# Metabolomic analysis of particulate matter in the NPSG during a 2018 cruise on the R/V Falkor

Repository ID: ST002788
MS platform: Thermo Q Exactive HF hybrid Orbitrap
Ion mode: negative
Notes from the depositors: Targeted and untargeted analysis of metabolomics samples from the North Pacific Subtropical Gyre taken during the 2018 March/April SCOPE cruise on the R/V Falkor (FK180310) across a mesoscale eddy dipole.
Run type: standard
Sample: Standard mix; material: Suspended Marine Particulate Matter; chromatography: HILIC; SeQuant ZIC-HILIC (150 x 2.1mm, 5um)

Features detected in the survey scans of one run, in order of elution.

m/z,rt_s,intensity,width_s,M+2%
216.089,931,1.2e5,5,-
139.050,931,1.2e5,14,-
166.054,932,1.1e5,24,-
80.916,933,1.1e5,8,-
83.993,935,1.0e5,33,-
61.003,935,3.8e5,5,-
61.005,936,1.7e5,7,-
173.008,936,1.1e5,11,-
129.091,936,1.1e5,11,-
129.018,937,1.6e5,14,-
87.019,937,1.0e5,16,-
144.056,938,1.8e5,14,-
172.062,938,1.5e5,18,-
89.013,938,1.3e5,14,-
160.051,939,1.9e5,27,-
85.028,939,1.5e5,17,-
119.060,939,9.0e4,14,-
100.039,940,1.1e5,25,-
208.949,940,1.1e5,14,-
61.009,941,1.3e5,20,-
96.969,941,1.2e5,14,-
249.970,942,1.5e5,14,-
560.876,942,1.1e5,19,-
198.956,943,1.1e5,5,-
99.044,943,9.1e4,11,-
214.080,943,8.4e4,5,-
310.898,944,8.1e4,14,-
215.074,944,7.9e4,5,-
66.009,945,2.6e5,11,-
134.071,945,1.1e5,11,-
89.023,945,9.6e4,15,-
113.035,945,7.7e4,7,-
122.035,948,3.9e5,13,-
61.027,948,3.0e5,5,-
216.089,948,1.5e5,13,-
227.332,948,1.4e5,24,-
152.046,948,1.1e5,6,-
213.073,948,1.0e5,13,-
164.082,949,8.3e4,8,-
127.050,949,7.8e4,8,-
107.933,950,1.1e5,26,-
135.055,950,9.5e4,5,-
90.009,951,2.8e5,12,-
89.013,951,8.5e4,7,-
61.036,952,1.9e5,24,-
60.979,952,1.3e5,33,-
60.974,953,1.7e5,50,-
134.985,953,1.2e5,44,-
220.178,953,7.3e4,7,-
208.949,957,1.2e5,10,-
207.953,957,1.1e5,19,-
157.015,958,1.5e5,29,-
96.976,958,1.0e5,5,-
119.060,958,8.4e4,11,-
122.035,959,5.0e5,6,-
66.009,959,4.1e5,14,-
152.046,959,1.5e5,14,-
114.019,959,1.3e5,25,-
161.082,959,8.1e4,9,-
216.089,960,9.7e4,7,-
129.091,961,1.1e5,16,-
69.008,963,1.9e5,9,-
311.897,963,1.5e5,20,-
61.006,963,1.1e5,8,-
113.034,963,1.1e5,14,-
133.059,963,1.0e5,12,-
99.044,963,8.7e4,9,-
137.035,965,2.0e5,14,-
160.051,965,1.6e5,12,-
202.073,965,1.6e5,31,-
119.024,965,1.1e5,7,-
60.967,966,2.1e5,9,-
227.328,966,1.9e5,30,-
144.056,966,1.6e5,12,-
198.078,966,1.1e5,13,-
140.045,966,1.0e5,7,-
213.073,966,1.0e5,19,-
80.916,966,9.6e4,13,-
61.027,970,2.7e5,7,-
94.029,970,8.5e4,5,-
61.009,971,1.4e5,20,-
121.028,972,1.0e5,10,-
125.899,973,1.2e5,4,-
84.008,973,1.1e5,15,-
205.072,973,9.8e4,5,-
114.935,973,3.4e5,7,-
249.971,973,1.1e5,8,-
107.933,973,1.1e5,9,-
89.023,977,9.4e4,12,-
99.044,977,8.8e4,12,-
114.935,978,2.9e5,5,-
61.036,978,2.2e5,24,-
174.940,979,1.4e5,61,-
185.082,979,9.6e4,12,-
94.029,980,1.1e5,5,-
118.040,981,5.1e5,11,-
60.870,981,4.8e5,22,-
175.062,981,4.0e5,10,-
107.024,981,3.8e5,31,-
60.947,981,3.2e5,49,-
147.067,981,3.0e5,27,-
61.027,981,2.9e5,22,-
90.009,981,2.8e5,6,-
162.066,981,2.7e5,13,-
119.024,981,2.0e5,20,-
146.035,981,1.8e5,22,-
173.082,981,1.8e5,15,-
202.073,981,1.7e5,34,-
116.024,981,1.7e5,11,-
61.009,981,1.6e5,20,-
216.089,981,1.5e5,32,-
83.993,981,1.4e5,15,-
108.056,981,1.4e5,7,-
134.071,981,1.4e5,10,-
115.039,981,1.3e5,35,-
110.043,981,1.3e5,24,-
96.976,981,9.7e4,15,-
60.979,982,1.6e5,47,-
256.947,982,1.3e5,43,-
133.059,982,1.0e5,8,-
135.970,982,1.0e5,14,-
65.997,983,3.5e5,14,-
108.019,983,3.5e5,7,-
149.046,983,3.1e5,24,-
138.066,983,2.8e5,24,-
146.071,983,2.0e5,19,-
152.046,983,1.6e5,24,-
96.008,983,1.5e5,47,-
113.034,983,1.4e5,27,-
84.008,983,1.4e5,24,-
129.091,983,1.0e5,6,-
213.089,983,1.0e5,5,-
203.093,983,9.0e4,9,-
179.057,983,7.5e4,9,-
158.008,983,9.9e4,7,-
129.055,984,1.4e5,55,-
205.072,985,9.4e4,12,-
61.005,986,1.3e5,16,-
227.325,986,1.2e5,6,-
312.896,986,9.1e4,6,-
80.916,987,1.4e5,21,-
213.073,987,1.2e5,10,-
226.054,987,8.3e4,6,-
69.008,988,1.8e5,9,-
311.897,988,1.2e5,13,-
140.046,988,1.0e5,5,-
61.002,990,2.1e5,5,-
227.329,990,2.0e5,17,-
111.019,990,1.6e5,21,-
560.876,990,1.2e5,23,-
134.984,990,1.1e5,35,-
138.019,990,7.7e4,15,-
116.927,991,2.6e5,100,-
133.040,991,1.7e5,52,-
157.015,991,1.7e5,64,-
101.034,991,1.1e5,39,-
99.044,991,9.0e4,9,-
144.056,992,1.9e5,29,-
114.019,992,1.6e5,34,-
134.986,992,1.1e5,8,-
249.971,992,8.9e4,6,-
60.974,993,1.6e5,30,-
201.078,993,1.1e5,30,-
60.870,994,4.8e5,15,-
61.027,994,2.5e5,5,-
98.024,994,2.5e5,20,-
60.957,994,1.7e5,13,-
134.071,994,1.2e5,11,-
256.947,995,1.2e5,12,-
61.009,995,1.1e5,5,-
198.078,996,1.9e5,14,-
67.029,996,1.2e5,5,-
151.062,996,1.0e5,7,-
130.040,997,4.1e5,19,-
100.039,997,1.5e5,37,-
174.067,997,8.2e4,6,-
66.009,998,4.4e5,7,-
150.066,998,3.8e5,35,-
107.043,998,3.4e5,9,-
227.326,998,1.7e5,13,-
164.046,998,1.6e5,32,-
190.073,998,1.6e5,71,-
193.072,998,1.3e5,5,-
164.082,998,1.1e5,16,-
205.072,998,9.8e4,5,-
191.057,998,9.6e4,13,-
135.030,998,9.4e4,11,-
61.027,999,2.9e5,11,-
150.030,999,9.9e4,10,-
108.038,1000,1.1e5,13,-
166.061,1001,1.6e5,18,-
125.899,1001,1.2e5,20,-
61.009,1003,1.3e5,18,-
61.009,1003,1.2e5,10,-
89.023,1004,1.0e5,36,-
207.953,1004,9.8e4,12,-
85.028,1005,1.1e5,18,-
220.938,1006,9.7e4,7,-
60.869,1007,4.0e5,4,-
311.399,1010,7.8e4,8,-
